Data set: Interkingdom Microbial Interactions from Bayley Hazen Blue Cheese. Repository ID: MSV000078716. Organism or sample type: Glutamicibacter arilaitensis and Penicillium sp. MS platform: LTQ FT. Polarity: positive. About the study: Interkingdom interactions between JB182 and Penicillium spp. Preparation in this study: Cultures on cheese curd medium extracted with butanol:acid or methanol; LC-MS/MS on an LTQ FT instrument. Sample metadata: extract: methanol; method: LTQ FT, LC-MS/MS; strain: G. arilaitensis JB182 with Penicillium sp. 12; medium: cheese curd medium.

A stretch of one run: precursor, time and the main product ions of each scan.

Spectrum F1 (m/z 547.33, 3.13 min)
++, 15-50% | 497.859 515.305 176.995 221.176 484.080 538.172 415.280 264.977 511.254 531.261 353.293 530.372 500.738 267.101 459.220 528.378 512.226 366.448 471.319 527.378 485.021 466.951 474.960
+++, >50% | 461.990 529.377 462.904 309.209 503.276

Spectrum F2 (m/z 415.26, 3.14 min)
+, <15% | 132.942 177.100 397.046 371.186 399.218 221.085 309.252 265.211 357.326
++, 15-50% | 344.820
+++, >50% | 326.989

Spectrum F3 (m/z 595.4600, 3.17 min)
++, 15-50% | 562.788 578.363 563.402 357.111 463.470 498.489 536.908 551.274 527.376 550.163 549.533 560.095 356.407 507.132 533.754 464.369 565.160 449.489 490.708 458.941 579.228
+++, >50% | 510.955 559.072 509.825 532.818 576.431 531.897 577.486

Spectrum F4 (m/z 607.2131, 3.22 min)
+, <15% | 539.807 508.104 371.319 323.365 470.159 524.209 510.387 564.176 588.414 369.099
++, 15-50% | 523.511 522.259 589.226 572.084 591.187 546.059 576.696 571.264 551.174 563.310 573.088 570.033 578.080 547.290 575.521
+++, >50% | 590.046 544.959 522.863

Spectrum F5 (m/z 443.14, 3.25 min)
+, <15% | 387.086 312.865 327.852
++, 15-50% | 425.857 424.980 357.438 397.318 407.146 399.259 406.399 411.180 424.298 398.416 381.069 323.243 358.922 355.220 416.943 434.306 185.902 314.120 350.959
+++, >50% | 221.162 358.116 281.132 379.900 295.239 385.133

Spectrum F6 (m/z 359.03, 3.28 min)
+, <15% | 289.053 313.075 340.156 344.672 286.040 165.074 349.770 315.196 343.149 313.862 284.970 295.074 301.178 350.730 316.907 296.986 322.670 327.172 331.048
++, 15-50% | 270.963 288.060 268.043 286.958 295.998 341.029 342.098
+++, >50% | 269.962 269.010

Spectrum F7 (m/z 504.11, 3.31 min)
+, <15% | 472.100 459.242 342.119 357.250 341.234 413.687 265.178 431.912 460.245 308.997 472.703 331.069 353.121 238.989 494.896
++, 15-50% | 418.934 416.084 486.355 298.823 415.178 485.364 440.911 468.045 221.158 177.003 299.890
+++, >50% | 282.089 280.998

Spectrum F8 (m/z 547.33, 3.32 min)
+, <15% | 517.004 343.034 514.815
++, 15-50% | 309.202 484.912 459.301 528.797 503.231 177.114 524.837 515.942 511.030 353.199 512.144 415.207 498.852 510.161 328.746 490.021 508.925 530.234 221.025 527.239 419.192
+++, >50% | 462.860 461.782 483.860 529.564

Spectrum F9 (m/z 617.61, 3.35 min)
++, 15-50% | 581.015 598.346 599.110 425.182 518.856 572.622 596.905 580.091 526.817 499.077 587.123 564.581 581.869 542.940 556.921 546.223 481.360 578.961 571.786 470.315 549.286 519.933
+++, >50% | 531.865 599.808 532.960 555.008 554.128 585.880

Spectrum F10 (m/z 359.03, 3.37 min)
+, <15% | 315.181 194.942 283.134 302.224 165.066 177.219 312.968 211.150 285.806 337.057 199.072 323.075
++, 15-50% | 287.036 288.965 268.086 296.115 342.148 322.280 330.278 326.863 342.995 256.205 273.842
+++, >50% | 270.983 269.171 270.071 341.149 287.933

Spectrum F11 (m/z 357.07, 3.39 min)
+, <15% | 284.992 341.093 295.313 339.251 270.890 340.282 338.190
++, 15-50% | 286.984 267.017 285.988
+++, >50% | 269.019 268.094

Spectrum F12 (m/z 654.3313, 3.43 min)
+, <15% | 590.300 435.706 610.386 594.322 490.244 591.970 608.180 579.218 619.090 625.581 616.506 622.420 623.309 539.036 459.260 323.344 563.659
++, 15-50% | 569.982 283.318 568.904 636.621 591.071 617.755 635.387 609.130 556.259 284.293
+++, >50% | 637.332

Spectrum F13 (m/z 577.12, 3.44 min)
++, 15-50% | 558.449 281.130 193.028 509.383 488.956 566.849 530.742 545.436 514.839 442.986 513.335 560.180 557.712 517.069 503.918 478.852 491.192 510.490
+++, >50% | 491.962 493.016 355.129 415.194 539.778 533.022 540.922 559.189 513.964 221.118

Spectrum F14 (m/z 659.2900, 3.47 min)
+, <15% | 588.068 615.381 642.178 613.138 560.908 623.885 572.562 605.247 542.102 587.234 600.592 599.265 637.499 621.255 493.994 592.201 598.137
++, 15-50% | 595.899 640.061 622.914 595.128 627.849 614.297 548.581 597.408
+++, >50% | 573.793 574.858 641.074

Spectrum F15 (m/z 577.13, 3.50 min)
++, 15-50% | 532.910 221.086 415.203 567.737 539.547 514.881 385.143 484.926 556.947 480.276 489.167 341.230 534.258 508.202 518.736 509.209 546.753 479.393 538.613 541.902
+++, >50% | 493.100 193.130 491.899 513.768 558.589 355.114 281.070 559.305

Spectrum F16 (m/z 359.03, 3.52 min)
+, <15% | 342.215 313.232 295.331 295.997 315.154 343.175 323.181 299.146 266.959 337.024 331.259 302.186 314.123 133.082 199.200 352.970 271.985 247.272 243.186
++, 15-50% | 288.061 341.203 327.135 268.209 286.976 289.076
+++, >50% | 270.019 269.129 271.095

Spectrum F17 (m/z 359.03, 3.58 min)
+, <15% | 340.272 296.184 314.127 286.156 342.048 322.897 343.159 299.099 227.138 344.731 272.942 304.838 267.101 295.164 350.318 301.709 297.135 327.659 240.086 274.055
++, 15-50% | 286.998 341.146 288.028 288.952 268.122
+++, >50% | 270.047 269.034 271.005

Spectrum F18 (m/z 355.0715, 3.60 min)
+, <15% | 340.112 339.009 269.073 270.029
++, 15-50% | 284.932 285.903
+++, >50% | 266.978 268.007

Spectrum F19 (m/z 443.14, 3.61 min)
+, <15% | 379.996 393.988 323.057 352.981 295.342 404.984 408.003 400.358 296.265 432.958 397.422 396.351 401.356 375.704 426.206
++, 15-50% | 358.107 407.133 385.299 357.300 425.267 424.420 355.177 298.966 399.288 434.075 414.828
+++, >50% | 220.987 281.166

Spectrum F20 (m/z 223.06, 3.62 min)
+, <15% | 205.201 192.928 177.098 195.116
++, 15-50% | 208.966
+++, >50% | 206.982

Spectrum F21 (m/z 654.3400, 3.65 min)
+, <15% | 632.469 622.609 608.572 624.867 610.849 590.253 591.919 621.684 615.947 489.677 587.047 584.592 534.034 521.235 490.577 556.320 597.044 616.863 555.302
++, 15-50% | 568.797 569.945 635.512 591.027 617.846 491.259
+++, >50% | 637.304 283.325 636.569

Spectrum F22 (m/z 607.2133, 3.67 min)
++, 15-50% | 295.211 523.805 591.419 545.801 522.336 563.908 569.164 534.303 589.067 572.082 323.340 571.082 569.882 495.373 575.736 526.839 502.113 550.092 351.172 549.234 532.795 506.988 369.190
+++, >50% | 523.001 544.936 563.000 576.778 590.376

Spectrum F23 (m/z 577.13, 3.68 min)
++, 15-50% | 559.063 281.063 415.090 540.827 488.857 533.104 541.494 531.678 532.377 547.069 558.124 321.227 555.448 560.045 479.069 545.883 501.607 238.781 445.070 534.194 540.015 407.254
+++, >50% | 355.055 514.029 492.946 193.008 221.019 491.830

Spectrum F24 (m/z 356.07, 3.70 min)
+, <15% | 340.065 339.064 269.220 337.721 270.059 292.892
++, 15-50% | 284.964 286.014
+++, >50% | 267.015 268.015

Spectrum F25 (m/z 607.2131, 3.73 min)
+, <15% | 564.111 594.457 577.125
++, 15-50% | 545.743 588.613 591.262 563.208 522.131 550.244 576.220 547.321 551.242 323.337 570.956 365.262 575.331 548.975 561.553 505.132 541.068 501.809 590.520 562.432
+++, >50% | 523.958 522.883 544.993 589.812 571.905

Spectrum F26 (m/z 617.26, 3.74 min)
+, <15% | 600.398 586.398 497.352 516.457 527.110 499.334 599.798 573.971 461.275 518.986 558.635 596.590
++, 15-50% | 581.011 585.420 555.078 598.152 531.293 578.983 571.755 580.354 572.565 581.864 567.848 425.145
+++, >50% | 531.911 599.032 532.838 553.807

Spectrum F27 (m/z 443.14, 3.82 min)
+, <15% | 385.036 380.048 398.891 298.683 323.239 426.217 186.056 379.315 399.973 433.893 238.739 407.491 357.291 380.759 359.056 294.825 342.949 434.814 419.963 392.905
++, 15-50% | 355.132 358.140 424.777 411.436 425.398 405.235
+++, >50% | 221.168 281.040

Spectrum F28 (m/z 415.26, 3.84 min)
+, <15% | 132.991 177.021 221.141 309.162 371.175 397.200 399.114 329.875 351.792 357.158 265.184
++, 15-50% | 344.824
+++, >50% | 326.964

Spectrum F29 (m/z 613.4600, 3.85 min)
+, <15% | 567.170 449.938 574.760 553.586 524.147 469.079 560.530 588.835 590.569 463.239 569.291 585.082 594.295 551.923 585.925 514.990 598.185 511.265 554.948
++, 15-50% | 527.920 549.906 529.036 595.883 595.003 577.118 578.128 550.828
+++, >50% | 341.275

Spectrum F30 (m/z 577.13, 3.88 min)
++, 15-50% | 558.361 489.105 544.956 534.172 385.141 491.156 518.126 386.181 541.452 514.967 531.721 560.014 538.746 500.086 519.228 490.152 444.990
+++, >50% | 491.901 559.234 221.027 355.052 514.060 533.040 540.650 193.118 492.839 281.143 414.998

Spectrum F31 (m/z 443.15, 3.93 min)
+, <15% | 434.012 238.113 372.112 415.324 323.364 357.198 295.170 354.400 331.014 399.184 279.054 407.788 371.157 238.866 327.212 404.754
++, 15-50% | 358.045 425.178 281.116 424.068 397.251 406.997 384.998 355.153 420.805 298.872 411.392
+++, >50% | 221.097

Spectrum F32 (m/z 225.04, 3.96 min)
+, <15% | 207.142 139.850 189.034 183.128 95.065 165.038 109.003 104.926 178.854 202.012
++, 15-50% | 210.922
+++, >50% | 208.957

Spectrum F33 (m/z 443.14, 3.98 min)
+, <15% | 433.380 186.033 357.334 405.007 399.069 398.194 434.255 406.284 248.983 359.229 367.008 280.137 257.063 313.749 296.259 343.076 325.020
++, 15-50% | 358.178 425.288 385.423 281.114 407.044 379.987 355.111 424.291 411.349 397.346
+++, >50% | 221.120

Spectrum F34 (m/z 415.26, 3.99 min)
+, <15% | 133.039 397.148 177.136 371.305 399.071 357.221 309.098 221.119 344.259 330.056 265.119 341.130
++, 15-50% | 344.917
+++, >50% | 326.967

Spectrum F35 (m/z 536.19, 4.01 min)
+, <15% | 527.632 517.181 491.789 357.284 434.427 474.021 502.396 356.104 501.122 498.962
++, 15-50% | 451.863 518.094 281.062 473.106 521.682 499.950 513.177 493.312 497.895 490.745 504.345 505.059 475.052 492.403 461.941
+++, >50% | 450.897 503.198 519.042

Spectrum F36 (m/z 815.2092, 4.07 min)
+, <15% | 800.667 796.204 765.398 769.198 771.429 667.800 766.286 798.098 779.231 782.637 706.515 747.036 669.030 502.811 491.038 793.465 716.975 751.304 772.478 778.256 743.339 783.374
++, 15-50% | 730.874 797.117 752.017 752.928 776.534
+++, >50% | 729.686

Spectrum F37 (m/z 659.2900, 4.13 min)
++, 15-50% | 622.864 614.694 596.950 613.404 641.084 587.397 494.779 573.094 609.427 623.762 512.860 649.944 639.767 539.483 602.725 503.263 489.364 572.285 612.446 621.065 557.959 638.605 626.738
+++, >50% | 595.775 573.873 574.999 640.442 641.706

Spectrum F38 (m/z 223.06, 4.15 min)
+, <15% | 205.062 177.056 192.984
++, 15-50% | 208.918
+++, >50% | 206.930

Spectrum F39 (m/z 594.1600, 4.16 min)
+, <15% | 387.162 503.936
++, 15-50% | 508.298 430.965 550.075 509.979 531.912 371.267 522.001 556.024 558.038 526.854 554.952 533.082 337.249 571.109 525.911 524.849 535.770 537.276 561.284 514.019
+++, >50% | 509.032 575.643 576.956 530.766 557.072 311.377

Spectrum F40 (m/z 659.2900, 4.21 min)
+, <15% | 391.226 626.218 357.229
++, 15-50% | 614.253 622.274 596.953 573.136 604.244 594.776 641.922 615.414 525.245 636.130 629.278 511.129 620.901 526.703 578.597 512.148 591.423 642.950
+++, >50% | 573.943 595.811 641.080 640.152 575.062 623.145 627.504

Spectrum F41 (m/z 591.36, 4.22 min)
+, <15% | 448.962 427.391 526.828 503.433 177.022 396.975 563.554 561.861
++, 15-50% | 547.008 524.288 554.983 559.154 573.887 533.059 479.290 545.483 309.334 529.044 572.495 455.179 490.592 492.978 576.254 531.526
+++, >50% | 506.910 573.145 506.001 528.011

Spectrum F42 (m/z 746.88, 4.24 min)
+, <15% | 716.354 678.673 505.927 429.287 686.544 642.687
++, 15-50% | 463.309 688.210 583.678 698.754 689.052 730.117 385.162 710.396 687.495 645.352 673.754 683.836 702.211 682.699 738.067 662.936 662.290 721.544 619.115
+++, >50% | 661.569 728.143 729.215

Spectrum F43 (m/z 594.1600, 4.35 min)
++, 15-50% | 530.983 561.502 562.276 508.249 556.082 531.846 337.100 549.690 557.175 510.018 312.304 550.491 563.189 507.441 543.843 295.323 493.002 527.033 313.280 356.185 463.180 338.046 309.387
+++, >50% | 509.025 577.266 576.229 558.122 575.341

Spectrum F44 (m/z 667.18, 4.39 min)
+, <15% | 566.189 296.801 520.434 595.602 609.100
++, 15-50% | 648.087 605.016 602.893 621.170 623.200 629.302 650.081 569.094 629.970 607.036 644.202 501.236 617.008 636.433 565.191
+++, >50% | 581.967 582.859 581.169 630.873 649.053 635.127 603.932 622.322

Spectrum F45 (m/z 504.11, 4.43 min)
+, <15% | 299.817 221.175 459.357 176.959 342.078 484.283 222.082 265.102 376.034 403.226 309.280 340.898 357.217 450.046 359.056 480.545 418.316 359.698 283.217
++, 15-50% | 416.027 415.155 298.778 419.040 485.563 486.372 441.104
+++, >50% | 282.021 281.012

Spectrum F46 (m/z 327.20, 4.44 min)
+, <15% | 227.047 199.116 281.236 234.176 223.218 290.897 241.966 265.074 269.024 241.001 195.004
++, 15-50% | 285.260 250.942 229.127 299.281 185.100 158.992 153.068 221.045 283.136 228.131 239.227 212.923
+++, >50% | 309.174 233.067 133.067 215.061 177.125

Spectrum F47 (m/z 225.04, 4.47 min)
+, <15% | 195.111 179.003 188.960 197.139 147.055 136.993 164.943 104.964 181.045 107.097
++, 15-50% | 210.874 207.009
+++, >50% | 209.118

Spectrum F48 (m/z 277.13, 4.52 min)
+, <15% | 233.247 221.130 241.113 164.988 183.045 260.189 189.146 171.007 234.205 245.106 94.896 129.963 147.009 145.186 157.065 217.024 175.150 159.124 177.139 161.210 151.157 212.112
++, 15-50% | 203.087 231.099 148.068 214.057
+++, >50% | 235.175 259.149

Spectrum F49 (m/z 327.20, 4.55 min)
+, <15% | 145.074 281.090 159.034 265.071 183.126 171.039 234.193
++, 15-50% | 250.878 213.153 239.062 299.256 271.145 221.063 240.954 153.140 227.090 229.187 195.108 209.119 283.067
+++, >50% | 133.058 309.152 233.031 215.037 185.074 177.105 199.038 285.266

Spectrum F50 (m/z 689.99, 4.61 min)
+, <15% | 585.972 631.377 556.218 391.352 671.114 671.775 657.750 554.696 609.296 541.968 547.243 357.119 617.821 647.155 673.286 590.724
++, 15-50% | 672.394 645.355 626.740 603.983 629.230 632.188 645.998 599.840 653.618 676.071 525.684
+++, >50% | 604.875

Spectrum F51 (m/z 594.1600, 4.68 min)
+, <15% | 535.530 536.516 525.872 557.510
++, 15-50% | 562.255 530.723 508.088 506.954 549.290 509.963 526.835 440.123 356.020 531.646 505.438 561.278 562.966 547.301 556.023 532.927 564.295 496.180 558.853
+++, >50% | 576.368 509.075 575.360 311.362 577.310
